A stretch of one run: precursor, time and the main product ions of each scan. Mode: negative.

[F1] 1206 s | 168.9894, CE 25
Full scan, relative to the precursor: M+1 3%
vs [above 50% of base peak]	168.9893
w [below 4%]	52.1933	52.4097	53.3611	55.7906	58.1225	58.2441	67.4940	84.5665	95.4245	118.7796	129.3069

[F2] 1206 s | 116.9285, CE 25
vs [above 50% of base peak]	99.9255	116.9282
s [15-50%]	73.0291
w [below 4%]	71.0497	99.0088

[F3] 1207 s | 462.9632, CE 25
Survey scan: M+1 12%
vs [above 50% of base peak]	202.0788
m [4-15%]	202.1009	202.1079

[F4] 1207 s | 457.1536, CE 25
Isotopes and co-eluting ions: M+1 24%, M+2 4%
vs [above 50% of base peak]	202.0788
m [4-15%]	202.1011	202.1078	457.1549
w [below 4%]	79.9571

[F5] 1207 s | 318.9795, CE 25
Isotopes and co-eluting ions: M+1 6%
vs [above 50% of base peak]	168.9893	202.0788	318.9797
s [15-50%]	118.9923
m [4-15%]	202.1010
w [below 4%]	202.0435	202.1079

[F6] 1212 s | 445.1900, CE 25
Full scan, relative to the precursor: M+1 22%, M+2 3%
vs [above 50% of base peak]	202.0788
m [4-15%]	96.9598	202.0501	202.1012
w [below 4%]	202.1143	202.8874

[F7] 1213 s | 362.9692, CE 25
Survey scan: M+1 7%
vs [above 50% of base peak]	168.9893	202.0788
s [15-50%]	118.9923	318.9799
m [4-15%]	202.1007	202.1077
w [below 4%]	169.9931	202.8885	319.9822

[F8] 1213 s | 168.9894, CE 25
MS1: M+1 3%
vs [above 50% of base peak]	168.9893
w [below 4%]	61.9089	63.9976	150.9400

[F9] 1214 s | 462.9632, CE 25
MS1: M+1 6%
vs [above 50% of base peak]	202.0788
m [4-15%]	202.0439	202.0500	202.1010	202.1074
w [below 4%]	168.9894	202.8850

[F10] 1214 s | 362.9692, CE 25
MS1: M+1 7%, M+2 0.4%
vs [above 50% of base peak]	202.0788
s [15-50%]	168.9894	318.9798
m [4-15%]	118.9923	202.0438	202.1008	202.1077
w [below 4%]	202.1199	319.9825

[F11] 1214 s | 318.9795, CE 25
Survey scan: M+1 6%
vs [above 50% of base peak]	168.9893	202.0788	318.9797
s [15-50%]	118.9923
m [4-15%]	202.1011
w [below 4%]	169.9925	202.1074

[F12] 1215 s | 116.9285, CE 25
vs [above 50% of base peak]	99.9255	116.9282
s [15-50%]	73.0291
w [below 4%]	71.0497	99.0084

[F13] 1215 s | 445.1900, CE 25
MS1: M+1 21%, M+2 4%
vs [above 50% of base peak]	202.0788
m [4-15%]	96.9597	202.1011	202.1077
w [below 4%]	202.8878

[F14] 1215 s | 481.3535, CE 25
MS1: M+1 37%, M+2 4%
vs [above 50% of base peak]	202.0788
m [4-15%]	202.1011	202.1079
w [below 4%]	202.8875

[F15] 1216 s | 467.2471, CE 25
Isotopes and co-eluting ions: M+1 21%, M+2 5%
vs [above 50% of base peak]	202.0788
s [15-50%]	467.2486
m [4-15%]	202.1010	202.1077
w [below 4%]	202.0385	202.0433

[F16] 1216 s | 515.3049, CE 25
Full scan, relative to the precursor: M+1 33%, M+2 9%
vs [above 50% of base peak]	202.0788
s [15-50%]	515.3059
m [4-15%]	202.0501	202.1009	202.1140
w [below 4%]	202.1078

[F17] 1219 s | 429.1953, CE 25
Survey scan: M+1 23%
vs [above 50% of base peak]	202.0788
s [15-50%]	429.1961
m [4-15%]	202.0499	202.1011
w [below 4%]	96.9598	202.1143	202.8871

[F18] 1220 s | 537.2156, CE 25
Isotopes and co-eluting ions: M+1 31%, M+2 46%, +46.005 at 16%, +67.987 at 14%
vs [above 50% of base peak]	202.0788
m [4-15%]	202.0500	202.1011	202.8881	445.2056	463.2166	491.2114	537.2175
w [below 4%]	202.1139

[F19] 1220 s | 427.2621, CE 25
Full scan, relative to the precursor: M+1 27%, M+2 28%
vs [above 50% of base peak]	202.0788
m [4-15%]	202.1012
w [below 4%]	202.1143	202.8859

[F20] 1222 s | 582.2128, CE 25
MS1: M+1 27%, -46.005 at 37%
vs [above 50% of base peak]	202.0788
m [4-15%]	202.1010	582.2153
w [below 4%]	202.0323	202.1078	202.1134	202.8876	536.2116

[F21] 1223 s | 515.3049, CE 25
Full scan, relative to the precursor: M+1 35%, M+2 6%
vs [above 50% of base peak]	202.0788
s [15-50%]	515.3048
m [4-15%]	202.1010	202.1077
w [below 4%]	202.0386	202.1135

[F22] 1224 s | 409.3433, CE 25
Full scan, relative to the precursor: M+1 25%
vs [above 50% of base peak]	202.0788
s [15-50%]	391.2860
m [4-15%]	202.0499	202.1012	392.2890	409.3442
w [below 4%]	201.0709	202.1142

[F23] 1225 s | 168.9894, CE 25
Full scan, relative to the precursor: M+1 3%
vs [above 50% of base peak]	168.9893
w [below 4%]	63.0408	69.0736	89.0224	91.9722	116.9827

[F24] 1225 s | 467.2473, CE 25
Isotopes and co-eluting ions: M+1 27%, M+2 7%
vs [above 50% of base peak]	202.0788
m [4-15%]	202.0501	202.1011
w [below 4%]	202.1075	202.1141	202.8887

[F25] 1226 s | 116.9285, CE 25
vs [above 50% of base peak]	116.9282
s [15-50%]	73.0291	99.9255
w [below 4%]	71.0499	99.0084

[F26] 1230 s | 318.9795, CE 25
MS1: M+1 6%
vs [above 50% of base peak]	168.9893	202.0788	318.9798
s [15-50%]	118.9923
m [4-15%]	202.0501	202.1010
w [below 4%]	202.1078	202.1135

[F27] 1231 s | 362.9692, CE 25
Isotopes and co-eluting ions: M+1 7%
vs [above 50% of base peak]	168.9893	202.0788	318.9797
s [15-50%]	118.9924
m [4-15%]	202.1012	202.1075	319.9828
w [below 4%]	169.9929	202.1135

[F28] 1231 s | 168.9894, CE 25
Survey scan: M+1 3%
vs [above 50% of base peak]	168.9893
w [below 4%]	59.5677	66.1670	67.1238	89.1547	92.3044	122.0052	122.1906	126.5083	128.1867	132.9901

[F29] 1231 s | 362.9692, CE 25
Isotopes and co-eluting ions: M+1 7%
vs [above 50% of base peak]	202.0788
s [15-50%]	168.9893	318.9796
m [4-15%]	118.9924	202.0500	202.1010
w [below 4%]	201.0710	202.8874	319.9826

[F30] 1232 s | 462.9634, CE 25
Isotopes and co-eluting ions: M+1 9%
vs [above 50% of base peak]	202.0788
m [4-15%]	202.0498	202.1012	202.1073
w [below 4%]	202.0446	202.1147	202.8880	218.9860	418.9736

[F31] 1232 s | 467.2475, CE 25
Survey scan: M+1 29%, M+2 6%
vs [above 50% of base peak]	202.0788
s [15-50%]	467.2480
m [4-15%]	202.0499	202.1010	202.1074
w [below 4%]	202.1141

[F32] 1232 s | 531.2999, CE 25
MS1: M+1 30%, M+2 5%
vs [above 50% of base peak]	202.0788
s [15-50%]	531.2999
m [4-15%]	202.0500	202.1012
w [below 4%]	202.1075	202.1137

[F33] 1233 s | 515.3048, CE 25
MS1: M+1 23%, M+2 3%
vs [above 50% of base peak]	202.0788
m [4-15%]	202.0500	202.1012
w [below 4%]	150.9384	202.1143	202.8892

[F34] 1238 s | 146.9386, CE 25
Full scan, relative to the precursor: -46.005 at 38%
vs [above 50% of base peak]	57.7990	58.9586	73.5834	73.5857	82.5426	90.4662	102.9484	118.5804	135.5374
s [15-50%]	80.7283

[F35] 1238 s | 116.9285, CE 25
vs [above 50% of base peak]	99.9255	116.9282
m [4-15%]	73.0291
w [below 4%]	71.0499	99.0082

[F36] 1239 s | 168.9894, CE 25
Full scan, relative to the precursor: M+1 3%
vs [above 50% of base peak]	168.9893
w [below 4%]	70.0404	81.0575	98.0489

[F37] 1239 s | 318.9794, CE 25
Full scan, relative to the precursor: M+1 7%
vs [above 50% of base peak]	168.9893	202.0788	318.9798
s [15-50%]	118.9923
m [4-15%]	202.1008
w [below 4%]	202.1074	202.1139

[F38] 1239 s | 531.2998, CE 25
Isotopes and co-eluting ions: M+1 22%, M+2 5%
vs [above 50% of base peak]	202.0788
s [15-50%]	531.2999
m [4-15%]	202.0501	202.1012
w [below 4%]	202.1074	202.1138	202.8861

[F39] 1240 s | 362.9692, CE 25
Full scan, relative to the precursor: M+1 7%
vs [above 50% of base peak]	168.9893	202.0788
s [15-50%]	118.9923	318.9798
m [4-15%]	202.1008	202.1078
w [below 4%]	202.0119	202.1199

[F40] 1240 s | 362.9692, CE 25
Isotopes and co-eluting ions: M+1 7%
vs [above 50% of base peak]	202.0788
s [15-50%]	168.9894	318.9798
m [4-15%]	118.9924	202.1010	202.1075	319.9832
w [below 4%]	202.8867

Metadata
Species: Homo sapiens
Acquired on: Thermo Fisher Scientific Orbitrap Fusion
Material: infant stool
Extract: methanol
Clinical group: maternal vitamin D sufficient (25-D >45 ng/mL)
Run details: vitamin d status: High; chromatography: Reversed phase; Phenomenex Luna C18 (100 mm x 1 mm, 3-micron, 100 angstrom Pore); sample source: Infant Stool MS Ionization
Data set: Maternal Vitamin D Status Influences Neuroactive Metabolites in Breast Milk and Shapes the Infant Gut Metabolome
